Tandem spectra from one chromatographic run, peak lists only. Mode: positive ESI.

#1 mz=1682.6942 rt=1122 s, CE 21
data = [(157.859,690),(168.553,809),(176.422,719),(188.080,847),(195.815,690),(219.540,692),(225.301,690),(319.856,902),(375.854,843),(531.011,787),(551.880,728),(1601.406,999)]

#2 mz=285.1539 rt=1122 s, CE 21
data = [(116.966,378),(158.849,79),(159.013,530),(171.158,77),(194.021,82),(201.060,407),(203.085,416),(209.030,79),(233.815,97),(241.091,260),(243.107,514),(243.221,92),(285.154,999)]

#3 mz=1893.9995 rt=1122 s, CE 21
data = [(163.267,905),(188.103,859),(228.391,842),(271.670,995),(348.899,913),(430.407,829),(434.088,939),(586.536,862),(805.007,999),(1483.634,955),(1483.878,821),(1487.183,885),(1659.214,991),(1788.265,973)]

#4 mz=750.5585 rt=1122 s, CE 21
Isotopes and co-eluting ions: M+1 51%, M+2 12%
data = [(88.112,999),(750.558,569)]

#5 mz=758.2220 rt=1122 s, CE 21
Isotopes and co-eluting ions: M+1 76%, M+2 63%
data = [(225.043,423),(281.052,862),(282.052,431),(299.062,999),(300.062,838),(341.018,408),(355.069,383),(356.069,598),(359.029,523),(360.029,394),(415.037,495),(416.038,591),(429.090,547),(504.109,584)]

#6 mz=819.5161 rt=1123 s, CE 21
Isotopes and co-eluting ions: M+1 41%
data = [(156.175,809),(165.097,999),(190.241,869),(264.173,826),(330.102,808),(385.789,724),(598.232,933)]

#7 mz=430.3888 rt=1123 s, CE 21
data = [(60.081,347),(64.977,191),(73.034,84),(120.965,100),(144.116,114),(149.184,83),(158.964,999),(171.135,92),(180.858,95),(200.214,87),(252.002,89),(254.985,93),(294.939,95),(371.003,101)]

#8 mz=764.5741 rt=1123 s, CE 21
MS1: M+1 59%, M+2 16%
data = [(102.128,999),(764.574,334)]

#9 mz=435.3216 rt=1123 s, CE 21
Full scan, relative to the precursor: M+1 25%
data = [(70.987,308),(94.007,262),(110.970,253),(122.007,258),(304.368,366),(435.326,999)]

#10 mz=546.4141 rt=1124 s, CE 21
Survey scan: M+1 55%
data = [(64.978,364),(71.920,349),(102.064,379),(114.090,414),(156.138,999),(167.818,416),(407.496,349),(419.691,417),(422.292,350),(430.200,358)]

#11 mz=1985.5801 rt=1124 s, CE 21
data = [(166.722,816),(202.066,999),(317.769,705),(443.496,715),(602.861,719),(721.928,786),(781.249,764),(979.344,741),(1384.129,784),(1395.393,706),(1419.165,764),(1503.075,763),(1627.225,780)]

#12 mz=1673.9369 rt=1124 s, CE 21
data = [(512.149,867),(1395.012,999)]

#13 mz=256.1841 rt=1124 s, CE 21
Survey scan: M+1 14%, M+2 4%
data = [(125.107,7),(194.009,40),(256.184,999)]

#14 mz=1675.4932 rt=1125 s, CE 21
data = [(199.251,941),(206.135,763),(210.392,774),(226.050,847),(284.853,903),(315.253,856),(622.090,937),(703.093,763),(792.406,822),(931.000,845),(952.859,837),(958.403,971),(1475.006,999),(1664.823,848)]

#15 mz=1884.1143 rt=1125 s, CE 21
data = [(233.217,761),(297.603,755),(346.050,820),(430.945,714),(436.124,825),(540.979,865),(906.836,826),(1323.017,879),(1366.158,897),(1652.556,999)]

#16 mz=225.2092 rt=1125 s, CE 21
data = [(88.112,212),(100.112,801),(102.128,999)]

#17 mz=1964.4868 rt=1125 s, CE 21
data = [(159.548,710),(160.314,720),(260.047,710),(391.724,725),(429.084,768),(697.024,787),(1236.360,999),(1304.844,945),(1804.067,833)]

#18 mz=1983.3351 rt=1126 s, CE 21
data = [(175.789,779),(191.147,847),(201.109,830),(241.048,918),(244.508,733),(378.766,858),(427.007,961),(442.689,880),(467.050,958),(531.851,962),(1274.493,922),(1495.842,999)]

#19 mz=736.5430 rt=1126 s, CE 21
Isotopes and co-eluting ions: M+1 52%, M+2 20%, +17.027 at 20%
data = [(110.934,30),(175.905,31),(177.220,29),(444.657,33),(492.141,38),(495.267,31),(531.126,34),(551.327,70),(607.390,117),(663.451,181),(672.563,30),(708.375,30),(736.542,999)]

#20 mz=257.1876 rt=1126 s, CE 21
data = [(121.882,7),(189.055,9),(195.012,23),(195.987,9),(228.972,8),(232.009,8),(236.004,8),(257.188,999)]

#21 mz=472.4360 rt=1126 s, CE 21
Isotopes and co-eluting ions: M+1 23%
data = [(52.032,283),(53.906,247),(75.887,302),(85.052,250),(102.128,999),(130.890,371),(135.021,303),(321.814,354),(418.884,291),(435.126,304),(442.241,331)]

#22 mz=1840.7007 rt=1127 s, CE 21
data = [(167.034,766),(173.236,950),(176.096,767),(202.878,999),(204.218,770),(312.586,797),(319.200,887),(382.000,683),(488.195,772),(601.971,844)]

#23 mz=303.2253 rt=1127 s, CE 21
data = [(59.058,69),(88.112,162),(102.128,999),(169.218,73)]

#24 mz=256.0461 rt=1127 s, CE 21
data = [(88.076,85),(125.107,115),(157.079,74),(194.009,661),(256.046,999)]

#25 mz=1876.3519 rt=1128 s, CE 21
data = [(293.536,775),(381.818,869),(408.379,747),(424.660,745),(645.749,775),(734.794,848),(1048.761,964),(1183.124,999)]

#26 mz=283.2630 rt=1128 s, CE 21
data = [(59.932,67),(76.005,57),(87.930,63),(99.046,50),(109.138,57),(133.086,62),(283.263,999)]

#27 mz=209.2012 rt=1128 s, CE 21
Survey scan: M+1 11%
data = [(149.023,40),(167.034,5),(209.201,999)]

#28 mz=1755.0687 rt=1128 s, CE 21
data = [(191.321,847),(193.961,907),(233.124,922),(426.775,830),(449.578,999),(624.870,920),(829.495,928)]

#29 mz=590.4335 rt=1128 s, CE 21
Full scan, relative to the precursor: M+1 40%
data = [(102.128,999),(116.889,144),(128.914,137),(144.900,187),(154.007,163),(228.763,150),(243.270,143),(337.214,150),(348.791,161),(383.853,157),(437.470,168),(461.211,160),(590.431,412)]

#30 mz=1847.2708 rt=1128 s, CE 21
data = [(185.843,863),(204.743,766),(223.546,648),(412.276,648),(483.234,661),(571.368,595),(609.408,757),(730.590,724),(734.547,728),(1179.253,723),(1189.249,999),(1402.168,739),(1521.474,756),(1553.760,713)]

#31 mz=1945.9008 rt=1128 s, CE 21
data = [(176.569,876),(211.900,837),(274.375,781),(320.708,693),(375.657,785),(398.192,885),(576.562,856),(642.422,752),(668.943,891),(851.818,967),(971.314,783),(989.707,757),(1120.393,999),(1199.051,968)]

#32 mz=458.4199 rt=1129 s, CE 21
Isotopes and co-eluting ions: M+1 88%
data = [(50.278,886),(64.551,795),(72.304,783),(93.363,889),(109.041,868),(119.506,822),(191.879,956),(197.441,999)]

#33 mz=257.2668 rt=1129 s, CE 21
data = [(86.090,10),(103.094,9),(120.063,10),(195.013,24),(196.005,26),(257.267,999)]

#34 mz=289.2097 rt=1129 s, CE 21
data = [(61.998,101),(88.112,999),(203.085,503)]

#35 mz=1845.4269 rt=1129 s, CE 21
data = [(154.197,724),(314.827,788),(388.462,999),(566.343,734),(713.616,772),(739.991,712),(940.408,736),(1004.349,819),(1404.031,846),(1698.532,705)]

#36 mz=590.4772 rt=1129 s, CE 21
data = [(102.128,999),(165.867,113),(203.085,560),(264.219,113),(274.228,115),(310.028,148),(314.299,147),(314.698,122),(342.853,131)]

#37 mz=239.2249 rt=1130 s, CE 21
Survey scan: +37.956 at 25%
data = [(63.940,71),(84.120,76),(89.060,151),(102.128,999),(239.225,85)]

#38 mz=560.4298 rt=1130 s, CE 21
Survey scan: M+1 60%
data = [(72.007,599),(93.076,640),(170.154,999),(197.068,634),(242.963,621),(358.805,619),(432.246,678),(488.021,648),(503.473,626),(503.932,877),(549.015,704)]

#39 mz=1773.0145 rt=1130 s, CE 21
data = [(172.656,830),(211.948,762),(247.842,699),(327.033,840),(340.021,880),(350.735,755),(637.969,856),(753.944,854),(816.151,823),(857.332,901),(880.048,999),(1026.616,783)]

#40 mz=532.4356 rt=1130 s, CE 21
data = [(63.054,318),(76.106,378),(142.123,999),(167.125,351),(180.146,332),(404.414,347),(495.371,398)]

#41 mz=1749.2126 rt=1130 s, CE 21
data = [(240.540,739),(303.100,697),(398.994,800),(411.765,692),(500.839,735),(670.790,808),(1005.326,782),(1033.606,728),(1275.916,999),(1286.544,765),(1374.777,719),(1655.685,775)]

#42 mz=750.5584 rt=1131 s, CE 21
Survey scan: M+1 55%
data = [(88.112,999),(750.559,615)]

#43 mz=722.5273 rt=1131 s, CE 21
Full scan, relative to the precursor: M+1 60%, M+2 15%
data = [(117.945,25),(195.808,24),(241.084,25),(265.252,24),(420.365,23),(495.265,73),(551.326,179),(607.390,271),(663.452,280),(722.527,999)]

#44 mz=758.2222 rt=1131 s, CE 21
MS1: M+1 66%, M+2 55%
data = [(149.045,96),(221.084,105),(225.044,56),(239.094,41),(281.052,155),(299.062,297),(301.881,40),(341.018,98),(355.069,167),(359.029,148),(415.036,177),(429.089,118),(503.107,140),(758.220,999)]

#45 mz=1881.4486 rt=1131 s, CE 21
data = [(154.093,771),(183.981,756),(186.788,760),(249.697,880),(324.755,743),(328.372,807),(388.597,688),(529.349,765),(604.013,847),(636.595,756),(1203.605,857),(1678.366,800),(1705.788,831),(1818.147,999)]

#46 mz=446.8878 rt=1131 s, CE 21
data = [(59.727,561),(60.296,498),(63.478,533),(84.284,647),(104.458,497),(107.198,498),(125.085,485),(133.592,483),(137.768,464),(174.938,999),(177.054,476),(211.310,516),(211.324,493)]

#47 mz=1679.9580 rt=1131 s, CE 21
data = [(151.906,999),(162.530,906),(173.483,831),(182.656,763),(184.366,800),(277.840,780),(279.628,857),(313.254,779),(475.680,847),(1604.388,942),(1652.269,877)]

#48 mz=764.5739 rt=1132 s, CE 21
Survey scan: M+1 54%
data = [(102.128,999),(764.574,361)]

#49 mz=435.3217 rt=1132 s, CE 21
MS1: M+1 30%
data = [(65.027,286),(276.211,287),(283.947,265),(298.061,306),(319.992,287),(382.427,269),(435.326,999)]

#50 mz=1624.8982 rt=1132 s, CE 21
data = [(180.861,805),(281.530,884),(342.555,836),(431.530,767),(500.735,861),(612.025,999),(634.114,796),(986.392,841),(1355.921,885),(1432.733,914)]

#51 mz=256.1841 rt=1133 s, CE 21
data = [(125.107,5),(194.009,45),(256.184,999)]

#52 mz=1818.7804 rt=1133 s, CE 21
data = [(181.785,819),(288.335,699),(387.606,702),(1081.574,999),(1267.838,935),(1701.366,897)]

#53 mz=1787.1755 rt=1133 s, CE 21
data = [(173.485,903),(200.408,762),(201.142,750),(213.411,832),(349.770,932),(353.117,999),(690.745,999),(1015.665,872),(1084.556,955),(1188.354,858)]

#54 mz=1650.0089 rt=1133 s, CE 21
data = [(198.860,756),(201.794,807),(259.811,733),(530.387,679),(609.505,943),(961.484,999)]

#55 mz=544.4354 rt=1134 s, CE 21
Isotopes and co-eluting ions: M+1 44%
data = [(87.042,547),(227.084,999),(322.008,609),(335.205,473),(337.805,556)]

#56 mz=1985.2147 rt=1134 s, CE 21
data = [(558.227,867),(866.090,999)]

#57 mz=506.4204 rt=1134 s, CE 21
data = [(89.139,892),(115.662,870),(118.106,795),(124.721,801),(185.547,863),(231.643,999),(232.979,968)]

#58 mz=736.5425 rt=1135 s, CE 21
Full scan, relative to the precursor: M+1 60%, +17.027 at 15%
data = [(86.912,28),(197.812,30),(237.047,33),(495.267,34),(551.328,58),(607.392,126),(663.454,149),(698.836,31),(736.543,999)]

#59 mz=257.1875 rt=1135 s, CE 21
data = [(60.063,8),(139.155,8),(179.809,10),(188.191,8),(194.010,13),(195.013,25),(196.005,8),(203.820,10),(245.304,9),(257.188,999)]

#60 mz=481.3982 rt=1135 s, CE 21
data = [(125.104,45),(133.086,71),(140.988,49),(158.964,67),(283.176,220),(318.793,195),(363.790,999),(381.801,342),(407.812,57),(422.840,614),(433.053,56),(440.848,92)]

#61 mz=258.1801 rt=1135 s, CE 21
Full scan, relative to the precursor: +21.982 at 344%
data = [(66.089,32),(196.006,89),(258.179,999)]

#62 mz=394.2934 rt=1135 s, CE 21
data = [(56.061,422),(74.914,435),(127.139,475),(150.027,627),(151.028,546),(159.984,456),(209.117,999),(241.296,464)]

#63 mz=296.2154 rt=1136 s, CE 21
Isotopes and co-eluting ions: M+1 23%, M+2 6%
data = [(90.977,11),(125.107,217),(207.186,472),(296.215,999)]

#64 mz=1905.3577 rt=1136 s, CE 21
data = [(152.700,834),(218.254,767),(235.906,754),(235.928,824),(284.961,837),(423.205,799),(514.202,953),(569.928,757),(624.186,754),(634.518,760),(1700.901,999),(1902.019,999)]

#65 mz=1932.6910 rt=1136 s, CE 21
data = [(155.509,784),(159.171,823),(167.816,795),(215.516,951),(287.236,930),(291.892,911),(432.840,872),(479.356,846),(504.507,833),(552.796,858),(731.674,999),(822.301,818)]

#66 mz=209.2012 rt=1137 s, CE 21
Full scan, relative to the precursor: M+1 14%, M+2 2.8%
data = [(149.023,33),(167.034,5),(209.201,999)]

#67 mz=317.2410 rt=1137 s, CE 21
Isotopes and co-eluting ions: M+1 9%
data = [(52.966,77),(102.128,999),(103.042,82),(137.821,83),(166.990,101),(311.257,86)]

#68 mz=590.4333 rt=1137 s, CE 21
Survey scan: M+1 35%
data = [(73.050,132),(102.128,999),(156.128,128),(205.879,155),(253.864,117),(286.146,125),(590.433,326)]

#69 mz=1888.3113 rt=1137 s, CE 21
data = [(151.963,967),(168.940,999),(199.772,978),(215.620,886),(313.192,999),(337.367,964),(430.248,941),(470.748,961)]

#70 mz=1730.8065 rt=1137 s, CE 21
data = [(170.420,899),(273.211,865),(309.563,865),(339.723,913),(364.018,903),(375.867,959),(395.302,822),(574.728,869),(658.443,968),(1120.098,999)]

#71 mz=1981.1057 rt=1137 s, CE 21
data = [(220.875,798),(260.638,720),(274.826,647),(355.148,731),(933.063,713),(1463.541,702),(1837.547,999)]

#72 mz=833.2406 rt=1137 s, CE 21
data = [(152.181,307),(167.056,335),(170.154,305),(172.170,999),(278.305,350),(355.070,555),(356.073,498),(357.068,591),(361.069,356),(506.757,332),(515.194,322),(647.269,311),(734.045,328),(796.981,365)]

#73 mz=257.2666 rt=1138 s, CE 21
data = [(96.052,9),(195.012,16),(196.005,16),(210.865,10),(236.990,10),(238.216,12),(257.267,999)]

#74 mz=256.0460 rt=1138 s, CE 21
data = [(125.107,103),(194.009,526),(256.046,999)]

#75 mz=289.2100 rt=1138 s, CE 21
data = [(57.841,105),(75.572,103),(79.795,107),(88.112,999),(95.274,108),(98.406,105),(108.687,104),(122.758,115),(145.502,106),(156.659,99),(195.024,100),(261.667,111)]

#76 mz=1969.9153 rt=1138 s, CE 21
data = [(166.714,731),(172.715,735),(182.665,718),(207.363,770),(209.125,751),(279.841,831),(291.650,755),(310.104,801),(423.037,796),(506.326,836),(609.569,999),(615.164,909),(887.216,954)]

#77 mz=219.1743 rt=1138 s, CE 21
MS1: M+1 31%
data = [(157.145,21),(219.174,999)]

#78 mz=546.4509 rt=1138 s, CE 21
data = [(60.009,464),(118.898,452),(156.138,999)]

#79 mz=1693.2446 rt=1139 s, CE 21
data = [(167.969,757),(195.637,742),(1054.212,836),(1092.038,960),(1188.783,999)]

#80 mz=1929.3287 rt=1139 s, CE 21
data = [(314.600,941),(506.915,799),(662.426,851),(731.219,810),(747.788,999),(757.001,846),(1022.833,839)]

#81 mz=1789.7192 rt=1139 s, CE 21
data = [(197.837,750),(451.717,811),(627.820,841),(648.971,709),(653.241,834),(877.638,868),(1533.969,999)]

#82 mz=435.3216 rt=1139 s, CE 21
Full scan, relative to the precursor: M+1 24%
data = [(55.910,961),(138.882,979),(175.864,999),(269.205,903)]

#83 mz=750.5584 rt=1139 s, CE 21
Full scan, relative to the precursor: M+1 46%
data = [(88.112,999),(750.558,574)]

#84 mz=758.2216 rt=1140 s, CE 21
data = [(149.045,74),(221.085,100),(239.095,92),(281.052,106),(299.061,295),(341.018,90),(355.070,137),(359.029,161),(402.496,35),(415.036,132),(429.089,138),(503.105,115),(521.072,33),(758.221,999)]

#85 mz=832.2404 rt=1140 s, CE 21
data = [(170.191,76),(197.054,60),(221.084,175),(239.094,83),(281.052,77),(299.063,102),(355.069,479),(360.101,66),(363.693,100),(415.039,140),(620.432,60),(735.248,60),(832.240,999)]

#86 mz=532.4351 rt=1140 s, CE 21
data = [(62.751,209),(114.353,190),(142.123,999),(174.029,182),(251.841,200)]

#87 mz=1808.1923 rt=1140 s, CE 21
data = [(172.802,855),(176.393,788),(176.773,848),(228.938,778),(266.774,741),(470.589,816),(524.893,727),(589.444,890),(811.852,811),(1192.167,930),(1438.058,700),(1795.134,999)]

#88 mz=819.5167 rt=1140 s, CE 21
data = [(91.048,737),(156.175,999),(169.788,925),(224.147,694),(349.177,759),(530.675,796),(717.343,651)]

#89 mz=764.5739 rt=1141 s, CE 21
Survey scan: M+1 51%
data = [(102.128,999),(764.574,365)]

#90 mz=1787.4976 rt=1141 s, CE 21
data = [(163.317,867),(173.364,713),(251.725,837),(275.787,842),(440.828,804),(641.807,999),(841.977,881),(861.120,977),(964.534,813),(1416.074,858)]

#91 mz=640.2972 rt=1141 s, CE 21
data = [(78.902,178),(102.128,999),(103.056,177),(103.131,261),(155.942,198),(201.760,196),(325.004,179),(402.808,197),(403.279,176),(464.411,231),(467.155,225),(541.661,212),(600.461,200)]

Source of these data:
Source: Homo sapiens; human cytomegalovirus
Instrument: Thermo Orbitrap Exploris 240
Study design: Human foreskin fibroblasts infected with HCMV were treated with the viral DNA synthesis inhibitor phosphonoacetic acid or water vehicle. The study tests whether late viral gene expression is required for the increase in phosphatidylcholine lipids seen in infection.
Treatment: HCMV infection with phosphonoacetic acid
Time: 72 hours post infection
Method: positive mode, reversed phase C18
Dose: 100 ug/mL
Material: cultured primary fibroblast cells
Strain: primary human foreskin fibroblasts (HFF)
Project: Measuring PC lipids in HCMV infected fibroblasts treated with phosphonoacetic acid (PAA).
